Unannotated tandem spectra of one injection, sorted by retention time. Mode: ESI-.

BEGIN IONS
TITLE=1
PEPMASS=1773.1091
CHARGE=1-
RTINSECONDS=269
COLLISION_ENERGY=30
304.260 100
304.493 22
312.521 20
580.620 22
605.649 22
1261.235 25
END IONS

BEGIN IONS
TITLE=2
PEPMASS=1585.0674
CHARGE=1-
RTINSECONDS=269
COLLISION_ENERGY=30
84.498 21
146.628 24
152.995 29
168.301 26
184.764 22
283.265 93
285.942 25
304.232 100
711.285 30
836.554 30
1088.270 24
END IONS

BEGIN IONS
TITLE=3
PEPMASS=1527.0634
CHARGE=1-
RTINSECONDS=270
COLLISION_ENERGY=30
145.505 18
216.761 18
255.233 23
281.249 96
299.807 17
304.240 99
713.004 33
747.520 100
END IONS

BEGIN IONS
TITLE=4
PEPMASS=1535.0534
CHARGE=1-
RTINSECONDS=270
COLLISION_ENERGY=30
113.417 16
239.269 16
277.737 20
281.249 100
304.248 85
320.851 17
420.009 17
1139.498 22
END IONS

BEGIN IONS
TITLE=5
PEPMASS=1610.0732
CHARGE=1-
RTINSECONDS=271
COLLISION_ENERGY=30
75.479 33
75.585 26
82.517 28
89.926 30
104.944 25
171.617 28
292.846 26
304.231 59
861.542 100
1430.850 32
END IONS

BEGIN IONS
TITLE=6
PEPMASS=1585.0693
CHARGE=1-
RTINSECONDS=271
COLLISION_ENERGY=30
75.149 23
93.782 19
283.264 48
292.156 24
304.234 100
304.272 44
713.439 36
749.521 27
836.541 40
1379.734 23
END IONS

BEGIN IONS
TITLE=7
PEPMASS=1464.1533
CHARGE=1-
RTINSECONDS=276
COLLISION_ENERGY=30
71.024 3
74.051 2
75.999 2
78.958 29
168.043 34
304.254 12
306.185 3
377.213 3
687.426 3
687.544 100
712.254 4
END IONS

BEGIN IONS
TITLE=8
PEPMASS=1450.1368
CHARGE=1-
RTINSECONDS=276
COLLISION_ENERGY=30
78.958 25
79.984 3
119.853 4
168.042 32
304.230 10
304.266 7
687.546 100
711.262 4
END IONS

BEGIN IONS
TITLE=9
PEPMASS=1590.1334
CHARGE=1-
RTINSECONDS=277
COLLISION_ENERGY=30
82.889 20
92.877 19
105.841 21
141.598 22
231.735 25
290.831 22
304.254 100
671.277 23
782.949 22
888.562 25
1027.167 26
1341.236 27
END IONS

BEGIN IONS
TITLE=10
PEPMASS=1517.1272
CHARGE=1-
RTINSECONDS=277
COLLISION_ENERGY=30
78.958 15
83.120 12
140.520 9
168.043 15
175.264 12
195.231 13
221.393 11
304.225 39
304.266 26
350.943 10
687.548 100
714.398 19
1141.541 12
END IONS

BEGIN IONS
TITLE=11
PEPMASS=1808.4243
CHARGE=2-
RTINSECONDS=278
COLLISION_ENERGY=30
78.958 27
90.293 6
168.042 24
202.270 5
273.100 6
304.249 29
411.251 7
687.545 100
688.548 36
711.338 10
962.659 7
3607.576 8
END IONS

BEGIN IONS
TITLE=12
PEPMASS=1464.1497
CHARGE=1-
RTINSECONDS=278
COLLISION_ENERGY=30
78.958 25
168.042 30
304.238 3
687.545 100
END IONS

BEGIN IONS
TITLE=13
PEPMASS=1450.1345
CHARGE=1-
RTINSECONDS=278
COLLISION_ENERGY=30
78.958 20
140.099 2
161.935 2
168.043 21
187.243 2
220.252 2
304.235 9
474.291 2
526.782 2
632.314 2
680.046 2
687.407 3
687.546 100
687.682 3
712.263 3
1102.161 2
END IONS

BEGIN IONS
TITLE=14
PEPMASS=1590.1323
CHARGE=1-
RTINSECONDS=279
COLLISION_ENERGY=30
73.243 19
79.873 17
128.737 20
241.011 23
304.259 94
305.249 38
769.643 27
887.559 100
1121.305 22
1130.107 22
1131.584 25
END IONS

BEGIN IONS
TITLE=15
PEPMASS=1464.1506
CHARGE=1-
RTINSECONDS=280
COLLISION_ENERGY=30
78.958 18
148.087 3
168.028 3
168.042 23
201.140 3
304.231 15
304.271 7
687.546 100
712.789 5
712.919 4
751.508 4
END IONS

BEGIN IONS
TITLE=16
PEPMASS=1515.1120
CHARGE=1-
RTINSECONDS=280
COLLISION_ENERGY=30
71.789 8
72.534 8
74.135 8
78.958 32
90.030 7
126.914 9
152.995 35
283.264 100
304.227 11
304.260 24
305.250 13
343.596 9
419.256 16
437.271 10
725.512 18
812.541 20
1120.108 10
1331.195 10
1487.897 9
END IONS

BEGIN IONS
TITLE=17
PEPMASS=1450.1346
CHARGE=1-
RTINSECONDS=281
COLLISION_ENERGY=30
77.092 12
78.958 21
109.882 12
152.868 13
168.043 29
304.228 39
304.267 28
327.259 13
357.378 14
368.973 14
526.034 19
687.550 100
712.243 24
END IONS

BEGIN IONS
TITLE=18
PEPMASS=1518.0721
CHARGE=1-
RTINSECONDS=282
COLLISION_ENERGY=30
78.958 32
80.448 17
111.502 16
112.364 16
118.544 16
152.995 39
187.084 18
275.942 18
283.264 100
285.705 20
304.230 61
305.248 19
312.135 23
419.260 32
725.510 41
END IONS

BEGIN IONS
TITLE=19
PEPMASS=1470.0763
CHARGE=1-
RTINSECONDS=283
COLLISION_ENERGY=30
141.024 12
169.832 13
208.034 14
227.202 76
255.233 100
286.123 14
304.264 52
690.507 89
712.326 14
END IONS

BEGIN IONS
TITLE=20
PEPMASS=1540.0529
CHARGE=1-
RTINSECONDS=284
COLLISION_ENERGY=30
78.958 37
83.550 18
89.223 18
100.915 17
115.703 16
152.995 80
204.815 16
219.510 16
255.233 22
283.265 99
304.250 94
305.250 26
309.981 22
711.360 20
834.528 100
1015.639 19
1061.929 18
1095.085 18
END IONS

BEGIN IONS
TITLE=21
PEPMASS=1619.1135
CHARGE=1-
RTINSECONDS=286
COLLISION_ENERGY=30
70.220 32
80.813 36
90.366 37
108.222 33
113.946 30
120.106 35
242.684 33
283.266 62
295.559 35
304.260 100
305.251 44
315.131 39
325.487 35
438.790 39
711.323 56
754.866 39
887.564 61
1202.030 45
END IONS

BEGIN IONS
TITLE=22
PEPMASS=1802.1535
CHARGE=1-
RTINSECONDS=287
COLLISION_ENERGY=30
78.958 17
164.259 15
209.865 16
238.086 19
241.012 55
260.897 15
283.263 62
304.242 100
305.251 20
330.003 18
338.822 18
440.213 15
474.111 17
714.357 33
887.562 24
888.567 33
914.587 58
1287.087 17
1777.290 17
END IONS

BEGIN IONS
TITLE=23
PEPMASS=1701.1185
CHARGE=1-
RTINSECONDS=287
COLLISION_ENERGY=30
78.958 27
84.674 19
109.177 22
124.812 21
133.113 21
224.110 23
241.012 38
283.264 36
304.233 88
305.250 40
663.183 27
887.565 90
888.563 100
1634.615 27
END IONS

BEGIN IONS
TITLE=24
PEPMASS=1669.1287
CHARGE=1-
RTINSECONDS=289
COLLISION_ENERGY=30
78.958 20
79.867 16
83.912 12
93.397 13
128.977 14
152.995 19
167.829 15
241.011 26
269.989 15
283.264 82
304.264 28
305.248 66
431.217 14
887.555 95
888.574 100
END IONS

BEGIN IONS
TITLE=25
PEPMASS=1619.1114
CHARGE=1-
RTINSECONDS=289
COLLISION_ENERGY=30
79.433 16
104.733 14
145.735 15
154.725 17
241.012 19
283.266 58
304.242 78
305.248 67
713.880 15
887.567 100
1278.925 21
END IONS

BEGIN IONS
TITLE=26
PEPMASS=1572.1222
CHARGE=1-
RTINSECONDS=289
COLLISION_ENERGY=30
91.200 23
102.611 21
125.258 21
162.057 22
201.254 19
253.216 47
255.233 100
303.234 42
304.235 88
341.680 23
654.696 21
711.314 27
716.521 37
766.534 31
915.996 22
1265.550 22
END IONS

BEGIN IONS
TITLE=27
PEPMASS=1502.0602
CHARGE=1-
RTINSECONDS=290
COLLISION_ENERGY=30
97.261 14
104.159 17
108.144 16
149.715 16
301.217 100
304.252 70
436.284 21
713.691 27
720.493 100
1206.056 17
END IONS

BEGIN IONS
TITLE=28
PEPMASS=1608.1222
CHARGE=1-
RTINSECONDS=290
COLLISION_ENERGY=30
106.645 29
125.661 31
127.849 25
149.820 27
224.538 25
225.715 26
255.233 48
303.234 100
304.225 27
304.258 83
679.492 25
679.661 25
754.704 32
766.539 40
961.599 27
1340.574 26
END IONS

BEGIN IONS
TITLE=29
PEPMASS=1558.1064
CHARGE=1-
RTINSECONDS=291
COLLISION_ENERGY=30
87.760 18
91.040 16
94.386 16
95.997 17
107.982 19
189.112 19
211.244 17
253.217 22
255.233 73
303.236 27
304.240 100
711.268 29
766.529 19
1093.993 23
END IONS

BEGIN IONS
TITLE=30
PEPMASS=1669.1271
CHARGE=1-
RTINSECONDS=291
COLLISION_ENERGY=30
79.514 16
97.516 16
102.343 16
104.990 17
106.951 15
304.231 82
439.226 20
469.176 17
691.740 20
823.907 20
887.560 100
END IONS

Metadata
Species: Homo sapiens
Mass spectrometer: Thermo Q Exactive HF hybrid Orbitrap
Sample: method: reversed phase C18, negative mode; genotype: HADHA mutant; mass range: highmz; treatment: fatty acid supplementation; time: 6 days; material: iPSC-derived cardiomyocytes
Data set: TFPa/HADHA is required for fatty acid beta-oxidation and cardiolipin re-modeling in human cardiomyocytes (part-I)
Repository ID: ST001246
